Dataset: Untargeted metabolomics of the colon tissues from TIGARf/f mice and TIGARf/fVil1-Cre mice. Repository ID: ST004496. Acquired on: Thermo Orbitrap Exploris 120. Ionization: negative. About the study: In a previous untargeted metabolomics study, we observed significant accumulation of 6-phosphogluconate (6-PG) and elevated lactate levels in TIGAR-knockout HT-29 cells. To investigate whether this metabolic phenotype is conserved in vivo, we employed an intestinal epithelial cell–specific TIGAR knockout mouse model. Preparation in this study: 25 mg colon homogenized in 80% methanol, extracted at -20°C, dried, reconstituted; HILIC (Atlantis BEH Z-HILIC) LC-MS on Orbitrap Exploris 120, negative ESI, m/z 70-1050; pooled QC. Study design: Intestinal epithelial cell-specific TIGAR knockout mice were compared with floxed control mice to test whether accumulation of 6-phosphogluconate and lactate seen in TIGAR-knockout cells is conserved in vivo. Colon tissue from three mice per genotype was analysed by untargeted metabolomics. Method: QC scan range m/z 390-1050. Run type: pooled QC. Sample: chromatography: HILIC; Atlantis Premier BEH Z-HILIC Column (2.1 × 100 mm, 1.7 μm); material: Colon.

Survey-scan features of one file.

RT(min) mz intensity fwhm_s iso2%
3.51 868.3537 1.0e5 3 -
3.51 696.4762 9.4e4 3 -
3.51 458.6501 9.4e4 3 -
3.51 750.4412 9.2e4 3 -
3.51 616.5526 7.7e4 3 -
3.51 738.4605 7.4e4 3 -
3.51 818.3841 7.2e4 3 75
3.51 866.3586 6.8e4 3 -
3.51 632.5272 6.5e4 3 -
3.51 832.3624 6.4e4 2 -
3.51 572.5706 6.4e4 3 -
3.51 781.4152 5.9e4 2 -
3.51 802.4121 5.9e4 3 -
3.51 810.3959 3.5e5 3 99
3.51 560.5907 3.5e5 3 -
3.51 502.6319 3.2e5 3 -
3.51 576.5647 3.2e5 3 -
3.51 578.5617 3.1e5 3 -
3.51 562.5877 3.0e5 3 -
3.51 504.6290 2.6e5 3 -
3.51 500.6348 2.6e5 3 -
3.51 518.6059 2.5e5 3 -
3.51 808.3994 2.4e5 3 -
3.51 558.5936 2.3e5 3 -
3.51 574.5675 2.2e5 3 -
3.51 826.3684 2.2e5 3 -
3.51 794.4224 2.1e5 3 88
3.51 814.3900 2.1e5 3 -
3.51 520.6030 2.0e5 3 -
3.51 580.5589 1.9e5 3 -
3.51 828.3656 1.8e5 3 -
3.51 516.6088 1.7e5 3 -
3.51 444.6732 1.6e5 3 -
3.51 792.4270 1.5e5 3 -
3.51 592.5387 1.4e5 3 -
3.51 594.5357 1.4e5 3 -
3.51 504.2628 1.3e5 3 -
3.51 816.3870 1.3e5 3 -
3.51 1042.2304 1.2e5 3 -
3.51 620.5463 1.2e5 3 -
3.51 830.3599 1.2e5 3 -
3.51 634.5235 1.2e5 3 -
3.51 636.5206 1.2e5 3 -
3.51 1046.2242 1.1e5 3 -
3.51 460.6471 1.1e5 3 -
3.51 522.6001 1.0e5 3 -
3.51 1002.2419 1.0e5 3 84
3.51 752.4375 1.0e5 3 103
3.51 590.5416 9.7e4 3 -
3.51 1048.2207 8.8e4 3 -
3.51 498.6376 8.6e4 3 -
3.51 462.6441 8.2e4 3 -
3.51 990.2618 8.1e4 3 82
3.51 534.5798 8.0e4 3 -
3.51 556.5964 7.4e4 3 -
3.51 566.5818 7.4e4 3 -
3.51 582.5559 7.3e4 3 -
3.51 926.3132 7.3e4 3 108
3.51 536.5771 7.3e4 3 -
3.51 982.2741 6.9e4 3 -
3.51 878.3384 6.8e4 2 52
3.51 844.3376 6.6e4 3 -
3.51 804.4095 6.3e4 3 -
3.51 514.6115 6.1e4 3 -
3.52 564.5848 1.8e5 3 -
3.52 442.6760 1.5e5 3 -
3.52 506.6260 1.4e5 3 -
3.52 986.2682 1.3e5 3 86
3.52 984.2715 1.2e5 3 -
3.52 870.3512 1.1e5 3 58
3.52 446.6701 1.1e5 3 -
3.52 676.5090 1.1e5 3 93
3.52 736.4638 1.0e5 3 -
3.52 1000.2437 8.8e4 3 -
3.52 638.5175 8.6e4 3 -
3.52 680.5028 8.2e4 3 -
3.52 970.2972 8.2e4 3 -
3.52 1030.2537 8.0e4 3 -
3.52 800.4152 7.8e4 3 -
3.52 596.5325 7.8e4 3 -
3.52 1028.2562 7.8e4 3 -
3.52 622.5436 7.8e4 3 -
3.52 998.2470 7.6e4 3 -
3.52 822.3734 7.3e4 3 -
3.52 734.4674 7.2e4 3 -
3.52 841.3709 7.1e4 2 -
3.52 972.2937 6.6e4 3 -
3.52 1026.2580 6.5e4 3 -
3.52 1032.2476 6.4e4 3 -
3.52 968.2999 6.3e4 3 -
3.52 944.2826 6.2e4 3 -
3.52 930.3065 6.1e4 3 -
3.52 831.3890 5.9e4 2 -
3.60 444.9844 7.7e4 9 -
3.62 714.9553 1.1e5 9 -
3.62 636.0100 7.0e4 9 -
3.64 469.0289 2.0e5 10 4
3.64 633.0355 1.9e5 9 6
3.64 656.9967 1.7e5 8 5
3.64 738.9997 1.6e5 8 -
3.64 410.9868 1.1e5 10 -
3.64 390.0000 9.2e4 10 -
3.64 608.9912 8.6e4 9 -
3.64 472.0034 7.3e4 9 -
3.64 796.9584 7.1e4 9 -
3.64 903.0055 6.2e4 8 -
3.65 551.0323 2.3e5 9 -
3.65 574.9937 1.0e5 9 -
3.65 821.0026 1.0e5 8 -
3.65 554.0069 7.6e4 9 -
3.65 526.9878 7.5e4 9 -
3.66 632.9521 9.7e4 9 -
3.66 715.0383 6.7e4 9 -
3.66 659.9713 6.7e4 9 -
3.66 492.9902 6.4e4 9 -
3.68 672.9720 1.1e5 9 -
3.68 754.9760 1.0e5 9 13
3.68 730.9307 7.3e4 10 -
3.68 836.9796 6.5e4 9 -
3.68 648.9272 6.3e4 10 -
3.69 649.0095 7.9e4 10 8
3.69 590.9675 6.8e4 9 -
3.70 688.9457 1.0e5 2 -
3.70 567.0060 8.8e4 10 -
3.70 770.9503 8.1e4 3 -
3.70 606.9419 6.7e4 3 -
3.70 485.0029 6.6e4 3 -
3.71 704.9193 1.1e5 2 -
3.71 786.9229 7.3e4 2 -
3.72 622.9153 8.6e4 3 -
3.73 458.9085 7.1e4 5 -
3.74 654.8628 2.3e5 5 -
3.74 808.8062 8.4e4 4 -
3.74 810.8019 7.2e4 5 -
3.74 768.8140 3.2e5 3 55
3.74 434.9472 3.2e5 3 24
3.74 752.8399 2.8e5 4 47
3.74 850.8169 2.5e5 3 49
3.74 866.7912 2.5e5 2 60
3.74 418.9732 2.3e5 5 16
3.74 450.9212 2.2e5 2 25
3.74 686.8103 2.2e5 2 51
3.74 572.8594 2.1e5 4 35
3.74 532.9243 1.9e5 2 31
3.74 784.7891 1.7e5 2 60
3.74 948.7936 1.6e5 3 66
3.74 614.9275 1.6e5 3 34
3.74 516.9504 1.5e5 4 26
3.74 588.8333 1.5e5 2 51
3.74 964.7690 1.4e5 2 70
3.74 882.7672 1.3e5 2 56
3.74 712.9043 1.2e5 3 34
3.74 728.8782 1.1e5 2 46
3.74 548.8980 1.1e5 2 45
3.74 646.8754 1.0e5 2 -
3.74 474.8822 9.7e4 4 -
3.74 598.9538 9.0e4 7 -
3.74 1046.7699 8.0e4 3 59
3.74 824.7803 7.9e4 3 108
3.74 500.9766 7.7e4 8 -
3.74 842.7481 7.3e4 3 67
3.74 980.7446 6.8e4 2 77
3.74 922.7572 6.7e4 2 103
3.74 906.7828 6.5e4 3 85
3.74 490.8557 6.3e4 3 -
3.74 673.8102 6.3e4 4 -
3.75 670.8367 3.3e5 3 44
3.75 630.9014 1.9e5 2 39
3.75 932.8198 1.2e5 4 52
3.75 915.5982 1.2e5 3 20
3.75 1030.7958 8.2e4 4 61
3.75 696.9304 6.4e4 5 31
3.76 834.8432 1.6e5 5 -
3.76 656.8609 1.0e5 5 -
3.77 736.8663 1.7e5 5 43
3.77 556.8855 1.3e5 5 29
3.77 836.8428 7.5e4 5 -
3.77 916.8462 7.5e4 5 49
3.78 638.8890 1.5e5 7 31
3.78 818.8698 1.1e5 7 36
3.79 720.8927 1.3e5 4 29
3.79 540.9116 7.9e4 5 -
3.79 802.8966 9.6e4 4 28
3.79 442.9346 6.1e4 5 -
3.80 704.9195 1.1e5 5 24
3.80 402.9994 1.1e5 12 -
3.80 622.9153 1.0e5 5 22
3.80 582.9800 7.6e4 6 20
3.81 426.9608 6.3e4 10 -
3.82 786.9233 8.7e4 6 22
3.82 664.9833 6.1e4 9 16
3.83 688.9457 1.2e5 10 17
3.83 606.9415 8.1e4 9 19
3.83 485.0028 8.0e4 12 9
3.85 770.9497 9.9e4 11 18
3.87 852.9534 6.3e4 11 -
3.88 567.0062 9.7e4 13 -
3.89 649.0094 9.8e4 12 -
3.89 590.9676 9.1e4 13 -
3.90 648.9267 7.0e4 11 -
3.91 672.9712 1.5e5 11 -
3.91 730.9298 8.1e4 10 -
3.95 836.9777 8.5e4 10 -
3.95 812.9333 5.9e4 10 -
3.96 551.0323 1.8e5 10 4
3.96 754.9745 1.4e5 11 13
3.96 821.0029 7.5e4 8 -
3.96 675.9454 6.8e4 10 -
3.97 469.0289 2.0e5 11 -
3.97 410.9868 1.3e5 11 -
3.97 738.9998 1.2e5 8 -
3.97 574.9937 9.5e4 9 -
3.97 390.0000 9.2e4 11 -
3.97 472.0034 6.8e4 10 -
3.97 492.9902 6.6e4 10 -
3.97 554.0068 6.3e4 9 -
3.98 633.0354 1.5e5 9 5
3.98 656.9968 1.4e5 8 -
3.98 714.9550 7.6e4 8 34
3.98 632.9520 6.6e4 9 -
3.98 659.9715 5.8e4 9 -
4.00 721.9916 6.7e4 2 -
4.01 452.0193 1.4e5 3 -
4.01 534.0228 1.2e5 2 -
4.01 616.0257 1.0e5 2 -
4.01 698.0287 6.7e4 2 -
4.02 517.0128 1.8e5 3 -
4.02 435.0095 1.4e5 3 10
4.02 599.0160 1.4e5 2 -
4.02 681.0190 9.2e4 2 -
4.02 746.0127 9.0e4 2 -
4.02 584.9813 7.0e4 2 -
4.02 519.9873 5.9e4 2 -
4.03 647.0001 2.4e5 3 21
4.03 500.0031 2.4e5 3 -
4.03 582.0062 2.0e5 2 15
4.03 793.9956 1.7e5 2 24
4.03 649.9739 1.6e5 4 -
4.03 729.0030 1.4e5 2 23
4.03 664.0091 1.4e5 2 17
4.03 796.9699 1.2e5 3 31
4.03 811.0087 1.0e5 3 22
4.03 940.9901 9.2e4 2 -
4.03 943.9662 9.1e4 3 33
4.03 876.0031 8.9e4 1 -
4.03 809.9702 8.4e4 2 -
4.03 662.9739 8.2e4 3 -
4.03 665.9483 7.0e4 3 -
4.03 597.9801 7.0e4 2 -
4.03 744.9774 6.2e4 2 -
4.03 622.9545 6.1e4 3 -
4.03 679.9835 6.1e4 3 21
4.04 1005.9843 2.6e5 3 39
4.04 874.9632 2.4e5 3 41
4.04 984.0037 2.2e5 2 35
4.04 1021.9597 1.6e5 3 -
4.04 999.9778 1.3e5 2 43
4.04 564.9967 1.5e6 3 19
4.04 711.9931 9.1e5 3 25
4.04 417.9998 8.8e5 3 13
4.04 815.0256 5.8e5 2 27
4.04 793.0438 5.7e5 2 28
4.04 543.0149 5.5e5 3 20
4.04 858.9890 5.1e5 3 32
4.04 837.0072 4.8e5 3 35
4.04 771.0618 4.3e5 2 31
4.04 580.9706 4.1e5 3 27
4.04 918.0577 3.6e5 2 35
4.04 521.0327 3.5e5 2 19
4.04 727.9671 3.4e5 3 32
4.04 940.0398 3.1e5 2 39
4.04 896.0759 2.9e5 2 -
4.04 690.0112 2.7e5 3 28
4.04 668.0293 2.7e5 2 27
4.04 962.0211 2.7e5 2 35
4.04 852.9807 2.2e5 3 35
4.04 646.0474 2.2e5 2 22
4.04 830.9990 1.8e5 2 36
4.04 749.0797 1.8e5 2 -
4.04 396.0182 1.7e5 2 -
4.04 1043.0719 1.6e5 2 39
4.04 499.0505 1.5e5 2 -
4.04 1021.0904 1.4e5 2 -
4.04 558.9886 1.4e5 3 32
4.04 433.9738 1.3e5 3 -
4.04 977.9956 1.3e5 2 43
4.04 809.0181 1.2e5 2 -
4.04 705.9836 1.1e5 3 35
4.04 874.0941 1.1e5 2 -
4.04 624.0655 1.0e5 2 -
4.04 898.0735 1.0e5 2 -
4.04 956.0133 9.8e4 2 -
4.04 934.0318 6.3e4 2 -
4.04 1023.9546 6.1e4 3 -
4.05 653.0552 1.1e5 3 16
4.05 799.0986 1.0e5 2 -
4.05 1012.0381 7.9e4 2 -
4.05 800.0503 6.9e4 2 -
4.05 821.0802 6.9e4 2 -
4.05 902.1308 6.8e4 1 -
4.05 777.1158 6.6e4 1 -
4.05 881.0174 6.4e4 2 -
4.06 571.0515 2.9e5 3 16
4.06 718.0480 2.7e5 3 24
4.06 724.1027 1.7e5 2 -
4.06 865.0433 1.4e5 2 -
4.06 424.0546 1.3e5 2 -
4.06 502.9776 1.1e5 4 -
4.06 871.0983 1.0e5 1 -
4.06 734.0220 9.4e4 2 -
4.06 506.0581 9.2e4 3 -
4.06 588.0610 9.0e4 3 -
4.06 656.0286 8.6e4 2 -
4.06 587.0255 7.8e4 3 -
4.06 475.9587 6.4e4 4 -
4.06 843.0624 6.1e4 2 -
4.06 1018.0930 6.1e4 1 -
4.07 577.1064 1.5e5 2 -
4.07 594.1158 9.1e4 2 -
4.07 659.1099 8.9e4 2 -
4.07 430.1096 8.8e4 2 -
4.07 523.0678 8.1e4 3 -
4.07 512.1131 7.0e4 2 -
4.07 676.1191 6.0e4 2 -
4.08 529.1227 7.8e4 2 -
4.08 605.0714 6.4e4 3 -
4.09 458.0742 9.5e4 3 -
4.09 540.0776 8.8e4 2 -
4.09 622.0806 7.4e4 2 -
4.19 730.9301 6.7e4 8 -
4.23 787.9967 1.6e5 3 -
4.23 870.0002 1.4e5 3 -
4.23 705.9942 1.4e5 2 -
4.23 952.0045 1.2e5 3 -
4.24 682.0330 1.6e5 3 -
4.24 979.9500 1.5e5 3 -
4.24 600.0303 1.2e5 3 -
4.24 764.0356 1.1e5 2 -
4.24 436.0239 1.0e5 2 -
4.24 518.0270 8.9e4 2 -
4.24 1034.0052 8.3e4 2 -
4.24 806.9862 7.6e4 4 -
4.25 551.0316 4.4e6 2 4
4.25 633.0346 3.9e6 2 4
4.25 469.0284 3.4e6 2 3
4.25 715.0376 2.7e6 2 5
4.25 738.9988 2.0e6 4 6
4.25 821.0017 1.8e6 3 6
4.25 656.9959 1.4e6 4 5
4.25 903.0045 1.4e6 3 7
4.25 985.0074 9.6e5 3 9
4.25 797.0402 9.2e5 2 -
4.25 574.9930 6.1e5 5 4
4.25 879.0428 4.7e5 2 -
4.25 1008.9699 4.4e5 3 10
4.25 926.9667 4.2e5 3 9
4.25 961.0459 2.6e5 2 -
4.25 636.0095 2.6e5 3 -
4.25 791.9807 2.4e5 2 -
4.25 844.9630 2.4e5 4 -
4.25 554.0065 2.2e5 3 -
4.25 885.9642 2.1e5 3 -
4.25 389.9999 2.0e5 10 -
4.25 472.0030 2.0e5 3 -
4.25 967.9702 1.9e5 2 -
4.25 509.0211 1.9e5 6 17
4.25 778.9913 1.8e5 5 9
4.25 832.9840 1.7e5 2 -
4.25 619.0190 1.5e5 2 -
4.25 762.9597 1.5e5 4 -
4.25 873.9857 1.4e5 3 -
4.25 878.9615 1.4e5 8 31
4.25 750.9801 1.4e5 3 -
4.25 718.0117 1.3e5 2 -
4.25 701.0219 1.3e5 2 -
4.25 649.0091 1.3e5 22 -
4.25 1032.9335 1.3e5 3 -
4.25 1020.9548 1.2e5 2 -
4.25 914.9910 1.2e5 2 -
4.25 537.0161 1.2e5 2 -
4.25 731.0106 1.2e5 2 -
4.25 803.9598 1.1e5 3 -
4.25 1000.9817 1.1e5 6 -
4.25 845.4642 1.0e5 2 -
4.25 927.4691 9.8e4 2 -
4.25 886.4664 9.7e4 2 -
4.25 724.9833 9.6e4 4 -
4.25 942.9969 9.5e4 4 -
4.25 897.9468 9.4e4 3 -
4.25 455.0127 9.0e4 2 -
4.25 888.9886 8.9e4 3 -
4.25 991.9313 8.9e4 2 -
4.25 673.0253 8.6e4 3 -
4.25 980.4525 8.5e4 2 -
4.25 567.0056 8.3e4 23 -
4.25 690.9937 8.2e4 6 -
4.25 960.9639 8.0e4 7 42
4.25 1022.4417 7.9e4 2 -
4.25 856.9449 7.5e4 2 -
4.25 915.5976 7.2e4 3 -
